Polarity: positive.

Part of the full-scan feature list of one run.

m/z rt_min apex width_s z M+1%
102.012 7.75 3.8e1 5 - -
159.966 7.88 3.3e1 23 - -
482.214 7.95 5.0e1 6 - -
169.978 7.97 3.7e1 8 - -
111.983 8.01 4.2e1 20 - -
482.208 8.01 3.3e1 5 1 29
182.978 8.02 4.1e1 5 - -
154.993 8.08 3.8e1 4 - -
159.967 8.12 3.3e1 15 - -
182.976 8.20 4.5e1 4 - -
154.989 8.21 4.9e1 20 - -
228.192 8.22 5.9e1 5 - -
102.014 8.22 4.8e1 22 - -
156.972 8.23 3.8e1 20 - -
169.978 8.28 3.2e1 9 - -
111.984 8.35 4.2e1 14 - -
169.978 8.40 3.3e1 6 - -
141.961 8.42 6.6e1 7 - -
102.013 8.44 4.4e1 53 - -
158.004 8.46 9.7e1 4 - -
182.979 8.46 4.7e1 8 - -
387.172 8.50 3.6e1 9 - -
141.959 8.53 7.6e1 14 - -
159.966 8.59 3.6e1 24 - -
128.952 8.62 9.6e1 265 - -
154.987 8.63 4.7e1 5 - -
182.979 8.63 3.9e1 5 - -
169.976 8.63 3.5e1 11 - -
169.980 8.67 3.5e1 10 - -
154.986 8.68 4.5e1 3 - -
186.957 8.72 1.1e2 73 - -
130.008 8.72 9.0e1 210 - -
154.989 8.73 5.2e1 2 - -
182.979 8.74 3.8e1 5 - -
141.959 8.86 7.0e1 13 - -
130.967 8.87 1.0e2 125 1 7
156.974 8.88 3.2e1 7 - -
432.227 8.91 1.3e2 33 - -
826.246 8.91 5.2e1 4 - -
455.203 8.91 4.7e1 5 - -
486.083 8.92 1.4e2 8 - -
281.099 8.92 8.8e1 10 - -
488.253 8.92 7.6e1 5 - -
795.312 8.92 5.2e1 5 1 55
147.067 8.92 4.1e1 5 - -
321.034 8.92 3.8e1 5 - -
471.236 8.92 3.6e1 6 - -
369.164 8.93 8.7e1 12 1 23
409.149 8.93 8.5e1 7 1 35
489.220 8.93 6.1e1 3 - -
366.034 8.93 5.1e1 7 - -
111.983 8.93 3.9e1 32 - -
409.154 8.94 1.1e2 15 1 27
489.098 8.94 3.6e1 6 - -
792.366 8.95 4.8e1 3 - -
795.301 8.95 3.5e1 4 - -
141.959 9.00 6.0e1 10 - -
405.197 9.01 5.6e1 11 - -
389.180 9.06 8.4e1 17 - -
488.255 9.06 4.3e1 7 - -
433.233 9.06 3.5e1 16 - -
154.987 9.09 4.2e1 5 - -
487.093 9.09 4.2e1 11 - -
130.008 9.11 8.2e1 168 - -
149.955 9.12 3.2e1 11 - -
474.236 9.17 8.8e1 11 - -
182.977 9.18 4.4e1 12 - -
405.205 9.18 3.4e1 7 - -
143.040 9.19 3.2e1 22 - -
111.985 9.20 4.0e1 14 - -
288.286 9.22 9.0e1 8 - -
488.249 9.24 3.6e1 15 - -
404.200 9.25 1.1e2 13 - -
267.122 9.25 8.7e1 16 - -
281.094 9.26 3.4e1 7 - -
389.184 9.27 5.0e1 9 - -
182.977 9.28 4.1e1 13 - -
169.976 9.29 3.9e1 3 - -
404.196 9.31 1.1e2 4 - -
242.282 9.31 1.0e2 10 - -
369.165 9.33 3.4e1 3 1 28
466.215 9.34 4.5e1 5 - -
139.988 9.34 3.3e1 33 - -
405.200 9.35 3.9e1 14 - -
169.978 9.36 3.2e1 31 - -
474.242 9.37 7.6e1 7 - -
159.963 9.38 3.6e1 5 - -
419.218 9.39 7.3e1 16 - -
281.098 9.39 3.4e1 5 - -
404.197 9.40 1.0e2 4 - -
389.176 9.40 5.1e1 3 - -
288.287 9.40 4.3e1 4 - -
474.234 9.41 8.8e1 5 - -
159.967 9.45 3.6e1 14 - -
102.014 9.46 3.6e1 12 - -
128.951 9.49 8.5e1 42 - -
288.287 9.49 8.1e1 10 - -
186.957 9.50 1.1e2 112 - -
154.992 9.50 3.9e1 7 - -
139.989 9.53 3.6e1 26 - -
169.978 9.55 3.5e1 8 - -
141.961 9.56 7.8e1 30 - -
242.281 9.57 5.4e1 16 - -
141.959 9.67 5.9e1 6 - -
154.990 9.67 4.7e1 9 - -
102.013 9.67 3.8e1 11 - -
288.284 9.77 4.7e1 9 - -
141.961 9.81 7.7e1 41 - -
325.230 9.81 5.2e1 8 - -
242.284 9.84 4.9e1 5 - -
184.986 9.85 3.5e1 11 - -
242.280 9.87 5.5e1 8 - -
128.955 9.91 6.8e1 4 - -
149.952 9.94 3.3e1 22 - -
154.987 9.96 5.8e1 10 - -
182.983 10.00 3.6e1 5 - -
102.012 10.02 3.4e1 20 - -
346.288 10.03 1.1e2 12 - -
191.179 10.03 4.3e1 18 - -
111.984 10.03 3.6e1 8 - -
346.293 10.04 9.0e1 8 - -
135.117 10.05 4.7e1 28 - -
337.231 10.05 3.4e1 10 - -
184.984 10.05 3.3e1 4 - -
139.989 10.07 3.6e1 17 - -
111.983 10.09 3.7e1 14 - -
376.299 10.12 5.7e1 16 1 30
154.991 10.12 4.7e1 14 - -
182.969 10.13 4.7e1 4 - -
390.312 10.14 8.8e1 22 - -
381.255 10.16 3.8e1 6 - -
184.980 10.16 3.2e1 4 - -
346.287 10.16 6.2e1 4 - -
191.184 10.16 4.2e1 5 - -
102.019 10.23 3.9e1 4 - -
191.177 10.23 3.2e1 6 - -
186.956 10.26 9.1e1 6 - -
154.986 10.28 5.3e1 6 - -
184.986 10.28 3.6e1 6 - -
381.252 10.32 3.6e1 12 - -
346.292 10.33 5.2e1 6 - -
390.317 10.34 6.2e1 10 - -
354.283 10.34 3.8e1 7 - -
354.276 10.41 3.6e1 13 - -
154.986 10.42 4.3e1 3 - -
111.520 10.42 3.2e1 48 - -
346.287 10.43 5.1e1 10 - -
184.988 10.48 3.3e1 5 - -
139.987 10.49 3.8e1 9 - -
154.991 10.52 5.0e1 16 - -
390.315 10.53 4.5e1 11 - -
141.963 10.54 7.2e1 12 - -
346.291 10.54 4.3e1 7 - -
149.954 10.54 3.8e1 36 - -
102.013 10.58 3.3e1 9 - -
182.974 10.59 3.7e1 7 - -
154.989 10.66 4.8e1 21 - -
141.961 10.75 7.3e1 22 - -
139.989 10.75 4.5e1 13 - -
184.983 10.75 4.0e1 18 - -
354.281 10.89 3.3e1 9 - -
111.985 10.92 3.3e1 4 - -
139.988 10.95 4.3e1 10 - -
101.070 10.97 3.5e1 8 - -
184.986 11.00 4.3e1 15 - -
141.960 11.01 6.6e1 18 - -
139.986 11.04 4.6e1 9 - -
130.967 11.09 5.9e1 37 - -
184.988 11.10 4.8e1 14 - -
154.991 11.10 3.5e1 8 - -
139.986 11.26 3.8e1 4 - -
186.958 11.27 7.6e1 29 - -
130.969 11.30 3.8e1 9 - -
110.018 11.32 7.1e1 237 - -
128.952 11.32 4.3e1 43 - -
335.274 11.32 3.2e1 7 - -
184.984 11.36 5.1e1 6 - -
139.990 11.42 4.8e1 18 - -
115.965 11.46 3.4e1 32 - -
154.989 11.48 4.3e1 8 - -
186.964 11.50 7.8e1 5 - -
149.953 11.52 4.5e1 18 - -
184.984 11.55 4.4e1 8 - -
335.273 11.55 4.1e1 11 - -
186.963 11.60 6.1e1 6 - -
154.991 11.62 4.1e1 4 - -
186.958 11.63 6.6e1 8 - -
154.991 11.67 3.8e1 5 - -
572.425 11.73 6.7e1 6 - -
101.071 11.73 4.4e1 40 - -
154.988 11.75 4.0e1 6 - -
498.390 11.75 3.5e1 6 - -
335.277 11.76 5.1e1 5 - -
396.328 11.76 4.2e1 5 - -
484.372 11.80 1.1e2 7 - -
485.371 11.82 3.2e1 8 - -
396.322 11.84 5.7e1 3 - -
101.071 11.86 3.8e1 13 - -
335.274 11.86 6.3e1 6 - -
379.296 11.86 5.3e1 12 - -
542.416 11.86 3.7e1 14 1 27
291.251 11.86 3.6e1 8 - -
529.403 11.86 3.2e1 6 - -
396.326 11.87 6.3e1 21 - -
366.318 11.88 5.2e1 8 - -
616.446 11.89 4.5e1 10 - -
130.967 11.89 4.1e1 16 - -
454.368 11.90 5.7e1 9 - -
149.952 11.90 3.7e1 7 - -
484.374 11.94 1.3e2 21 - -
130.008 11.98 6.1e1 53 - -
485.378 11.99 4.1e1 4 - -
141.961 12.07 7.2e1 41 - -
616.434 12.08 4.1e1 3 - -
423.328 12.11 3.8e1 5 - -
158.964 12.12 9.6e1 6 - -
401.277 12.13 3.4e1 4 - -
498.389 12.13 6.4e1 26 - -
441.351 12.13 4.1e1 7 - -
529.394 12.14 3.9e1 5 - -
186.958 12.16 4.5e1 4 - -
366.321 12.17 6.5e1 11 - -
379.299 12.17 5.6e1 21 - -
140.993 12.17 3.3e1 10 - -
542.412 12.18 4.5e1 23 - -
401.285 12.21 3.7e1 4 - -
573.430 12.21 3.2e1 6 - -
396.329 12.24 6.7e1 8 - -
143.960 12.24 3.8e1 8 - -
616.448 12.25 4.7e1 13 - -
186.964 12.26 6.7e1 4 - -
366.323 12.26 5.3e1 8 - -
572.422 12.27 8.3e1 33 1 35
297.083 12.28 3.6e1 9 - -
401.279 12.29 3.5e1 12 - -
484.371 12.30 1.4e2 14 1 35
528.397 12.30 1.3e2 43 1 31
498.386 12.31 5.9e1 21 - -
440.347 12.34 1.3e2 15 - -
410.339 12.34 7.5e1 28 1 27
396.324 12.34 6.8e1 12 - -
371.098 12.34 3.8e1 5 - -
143.964 12.34 3.7e1 4 - -
441.358 12.34 3.4e1 7 - -
380.324 12.35 3.2e1 7 - -
423.327 12.35 3.8e1 5 - -
454.363 12.36 7.0e1 21 - -
379.299 12.36 5.0e1 11 - -
380.319 12.38 3.4e1 8 - -
149.956 12.39 3.8e1 6 - -
600.446 12.41 3.3e1 20 - -
158.004 12.42 7.8e1 22 - -
556.423 12.46 4.3e1 20 - -
279.153 12.48 3.3e1 4 - -
396.330 12.49 5.1e1 12 - -
149.953 12.49 4.9e1 9 - -
572.424 12.52 3.6e1 15 - -
556.435 12.52 4.8e1 4 - -
366.318 12.52 3.3e1 3 - -
468.371 12.53 3.9e1 4 - -
143.961 12.54 4.2e1 7 - -
512.404 12.55 4.2e1 11 - -
454.371 12.56 5.1e1 5 - -
141.965 12.57 5.4e1 3 - -
528.403 12.59 5.6e1 7 1 38
556.428 12.62 4.2e1 8 1 45
454.364 12.63 3.6e1 3 - -
297.082 12.63 3.3e1 8 - -
484.369 12.64 6.3e1 13 - -
182.968 12.64 6.0e1 8 - -
279.155 12.65 4.3e1 7 - -
158.003 12.68 7.0e1 29 - -
454.365 12.68 4.5e1 2 - -
115.966 12.69 3.4e1 46 - -
528.401 12.71 4.5e1 3 - -
143.962 12.72 4.2e1 13 - -
140.995 12.72 4.1e1 29 - -
335.272 12.72 3.4e1 10 - -
512.403 12.73 5.3e1 10 - -
556.423 12.73 4.7e1 7 1 37
396.328 12.73 3.7e1 12 - -
440.343 12.76 5.0e1 4 - -
454.364 12.76 4.1e1 9 - -
149.024 12.77 1.0e2 36 - -
279.161 12.77 3.9e1 2 - -
223.990 12.79 4.3e1 5 - -
184.984 12.80 7.9e1 7 - -
468.378 12.80 4.9e1 16 - -
182.962 12.81 6.3e1 7 - -
279.155 12.82 3.3e1 5 - -
512.409 12.84 5.4e1 5 - -
528.402 12.85 5.8e1 20 1 38
141.962 12.85 5.4e1 2 - -
424.357 12.85 3.7e1 6 - -
139.987 12.87 6.7e1 4 - -
102.508 12.87 4.4e1 116 - -
572.423 12.88 3.3e1 12 - -
141.960 12.90 4.7e1 6 - -
141.986 12.90 3.9e1 14 - -
115.965 12.90 3.8e1 19 - -
512.394 12.90 5.7e1 32 1 41
366.314 12.90 4.1e1 3 - -
186.970 12.92 8.3e1 10 - -
396.336 12.92 3.5e1 4 - -
468.375 12.93 5.1e1 14 - -
424.347 12.93 3.8e1 7 - -
102.128 12.94 3.3e1 5 - -
154.978 12.95 4.6e1 7 - -
424.354 12.97 4.2e1 7 - -
335.274 13.00 3.7e1 17 - -
440.356 13.01 5.8e1 4 - -
410.343 13.01 4.3e1 13 - -
484.370 13.02 5.8e1 13 1 37
454.364 13.04 3.5e1 7 - -
556.420 13.05 4.2e1 20 - -
165.986 13.08 3.2e1 5 - -
154.976 13.09 5.3e1 4 - -
424.346 13.09 4.1e1 4 - -
498.382 13.11 3.2e1 6 - -
141.985 13.12 5.4e1 39 - -
614.460 13.12 3.8e1 8 - -
149.023 13.13 3.6e1 32 - -
149.953 13.15 4.3e1 20 - -
396.331 13.15 3.9e1 12 - -
149.027 13.16 3.7e1 14 - -
410.350 13.17 4.6e1 5 - -
165.985 13.19 3.6e1 6 - -
614.468 13.20 3.9e1 3 - -
526.421 13.20 3.8e1 7 - -
186.977 13.23 6.2e1 3 - -
528.398 13.23 5.3e1 7 - -
498.390 13.23 3.3e1 8 - -
151.951 13.23 3.2e1 7 - -
158.004 13.24 6.2e1 38 - -
438.370 13.24 3.6e1 4 - -
223.988 13.26 5.2e1 24 - -
396.338 13.27 4.1e1 4 - -
186.976 13.28 5.6e1 3 - -
424.351 13.29 4.7e1 5 - -
556.424 13.29 3.9e1 3 - -
158.962 13.30 6.3e1 3 - -
468.372 13.30 4.5e1 5 - -
526.414 13.32 4.2e1 18 - -
396.331 13.33 4.6e1 10 1 42
113.963 13.33 3.5e1 8 - -
165.985 13.34 3.2e1 7 - -
408.355 13.34 3.3e1 10 - -
335.277 13.36 3.5e1 5 - -
570.444 13.37 5.4e1 7 - -
528.404 13.38 5.2e1 5 - -
614.469 13.38 4.4e1 9 - -
498.383 13.39 3.6e1 11 - -
639.270 13.39 3.3e1 4 - -
572.433 13.39 3.5e1 6 - -
143.961 13.44 6.3e1 39 - -
113.966 13.44 3.7e1 13 - -
366.313 13.44 3.5e1 10 - -
380.320 13.44 3.2e1 12 - -
468.373 13.45 3.6e1 4 - -
144.986 13.45 3.2e1 16 - -
484.373 13.46 6.0e1 17 - -
186.980 13.46 5.9e1 10 - -
158.965 13.46 5.2e1 23 - -
335.270 13.46 3.8e1 3 - -
154.966 13.47 3.9e1 6 - -
790.567 13.47 3.7e1 11 - -
165.988 13.48 3.5e1 25 - -
424.364 13.49 5.2e1 7 - -
149.955 13.49 3.8e1 7 - -
139.989 13.50 1.1e2 72 - -
182.964 13.52 8.7e1 29 - -
438.366 13.52 4.8e1 7 - -
112.518 13.53 4.6e1 47 - -
410.346 13.54 5.8e1 7 - -
570.443 13.54 5.7e1 5 - -
639.264 13.54 4.9e1 9 - -
556.425 13.54 4.7e1 6 - -
454.366 13.54 4.6e1 7 - -
482.388 13.54 3.8e1 22 - -
154.971 13.56 4.4e1 5 - -
366.320 13.56 4.2e1 5 - -
834.581 13.58 5.3e1 8 - -
790.563 13.60 5.5e1 9 - -
438.380 13.61 5.2e1 4 - -
141.961 13.61 4.4e1 19 - -
153.956 13.61 3.2e1 16 - -
484.372 13.63 6.8e1 13 - -
223.990 13.63 6.3e1 3 - -
424.370 13.64 5.4e1 5 - -
639.264 13.66 4.7e1 9 1 59
512.402 13.66 4.0e1 9 - -
468.379 13.67 5.3e1 4 - -
572.432 13.67 4.5e1 5 - -
149.956 13.67 3.9e1 2 - -
149.024 13.67 3.5e1 19 - -
438.374 13.67 5.0e1 3 - -
834.579 13.68 4.9e1 7 - -
484.380 13.70 7.1e1 5 - -
154.969 13.70 3.4e1 7 - -
113.967 13.71 3.3e1 9 - -
